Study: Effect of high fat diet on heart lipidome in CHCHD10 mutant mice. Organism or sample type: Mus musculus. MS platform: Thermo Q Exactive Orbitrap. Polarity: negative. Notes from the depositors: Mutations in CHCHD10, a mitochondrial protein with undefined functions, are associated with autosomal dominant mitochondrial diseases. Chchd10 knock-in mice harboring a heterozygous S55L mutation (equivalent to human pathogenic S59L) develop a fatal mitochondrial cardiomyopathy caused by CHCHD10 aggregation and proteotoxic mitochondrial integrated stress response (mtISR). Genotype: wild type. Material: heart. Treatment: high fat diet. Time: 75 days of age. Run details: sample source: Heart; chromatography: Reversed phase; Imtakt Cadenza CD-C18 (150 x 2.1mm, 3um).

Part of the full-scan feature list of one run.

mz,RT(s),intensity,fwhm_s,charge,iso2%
999.6413,383,1.0e5,6,1,-
1109.6005,383,7.7e4,7,-,-
770.3087,383,7.6e4,8,-,-
703.3241,383,6.7e4,9,-,-
665.3609,384,6.3e5,12,1,11
537.2566,384,6.2e5,8,1,-
905.5645,384,5.1e5,6,1,13
588.2535,384,3.6e5,7,1,-
947.6111,384,2.9e5,8,1,14
927.5467,384,2.8e5,6,1,-
1041.6142,384,2.1e5,6,1,-
582.2364,384,1.9e5,7,1,-
650.2238,384,1.0e5,7,1,-
255.2324,384,9.7e4,10,-,-
593.2068,384,9.5e4,7,-,-
604.2280,384,8.9e4,6,-,-
1058.6005,384,8.5e4,6,-,-
556.3018,384,7.9e4,7,-,-
713.3509,384,7.0e4,5,-,-
1015.5997,384,6.6e4,7,-,-
553.2303,384,6.6e4,7,-,-
388.2525,384,5.6e4,5,-,-
572.2375,385,1.6e5,7,1,-
536.2390,385,1.6e5,7,-,-
510.2372,385,1.1e5,8,-,-
605.2450,385,9.6e4,6,-,-
656.2410,385,8.4e4,8,1,-
687.3071,385,8.1e4,10,-,-
552.2035,385,6.2e4,6,-,-
295.2278,387,6.6e5,8,1,-
938.6244,389,4.3e5,6,1,-
960.6057,389,2.0e5,7,1,-
319.2278,389,8.5e4,7,-,-
409.3075,389,7.9e4,8,-,-
582.3417,389,6.5e4,6,-,-
393.2413,390,2.4e5,8,1,29
574.3169,390,2.0e5,8,-,-
584.3585,390,1.9e5,8,1,-
1013.7309,390,1.5e5,8,1,-
689.3002,390,1.3e5,8,1,-
347.0401,390,1.2e5,75,-,-
638.3036,390,9.8e4,10,-,-
630.2622,390,9.1e4,6,-,-
1074.6737,390,7.1e4,10,-,-
673.2840,390,6.5e4,8,-,-
953.5621,390,6.3e4,8,-,-
1078.6417,390,5.8e4,5,-,-
447.0922,391,6.4e5,7,1,9
993.6651,391,6.1e5,6,1,16
621.3124,391,5.1e5,9,1,-
401.0864,391,4.8e5,8,1,-
583.3148,391,4.5e5,8,1,-
531.3471,391,3.3e5,8,1,-
1006.6864,391,3.1e5,9,1,21
615.2958,391,2.8e5,7,1,-
569.2977,391,2.5e5,8,-,-
605.2974,391,2.5e5,8,1,-
970.6764,391,2.1e5,6,-,-
543.2959,391,1.8e5,8,1,-
329.0469,391,1.8e5,8,-,-
626.2660,391,1.7e5,8,1,-
552.3188,391,1.5e5,8,-,-
585.2625,391,1.3e5,8,1,26
931.5801,391,1.2e5,8,1,-
637.2872,391,1.1e5,8,-,-
1002.5964,391,9.7e4,6,1,-
1061.6511,391,9.1e4,5,-,-
992.6588,391,8.8e4,5,-,-
586.2897,391,8.5e4,8,-,-
1071.5970,391,8.4e4,5,-,-
1009.6394,391,7.4e4,6,1,-
633.2683,391,7.0e4,9,-,-
1091.6434,391,6.8e4,6,-,-
986.6212,392,6.9e5,8,1,-
1054.6076,392,1.4e5,7,1,-
963.6330,392,1.4e5,6,-,-
483.3250,392,9.2e4,8,-,-
1472.9606,392,8.4e4,5,1,-
1084.5976,392,7.9e4,5,-,-
1450.9822,392,6.6e4,5,-,-
1017.5498,392,6.1e4,6,-,-
265.1476,392,6.0e4,6,-,-
563.2721,393,6.3e5,9,1,4
576.2713,393,3.6e5,9,1,-
979.5770,393,3.3e5,8,1,-
608.2524,393,2.3e5,9,1,-
562.2547,393,1.9e5,10,-,-
536.2533,393,1.6e5,9,-,-
999.6418,393,1.5e5,8,1,-
619.2219,393,1.4e5,8,1,-
578.2187,393,1.0e5,8,-,-
579.2458,393,8.0e4,9,-,-
288.2920,393,8.0e4,8,-,-
650.9498,393,7.0e4,6,-,-
504.3094,394,3.8e5,8,1,-
281.2481,394,1.2e5,13,1,-
676.2391,394,1.1e5,7,-,-
623.2176,394,6.7e4,9,-,-
614.2687,396,3.7e5,12,1,-
957.6355,396,2.4e5,6,1,-
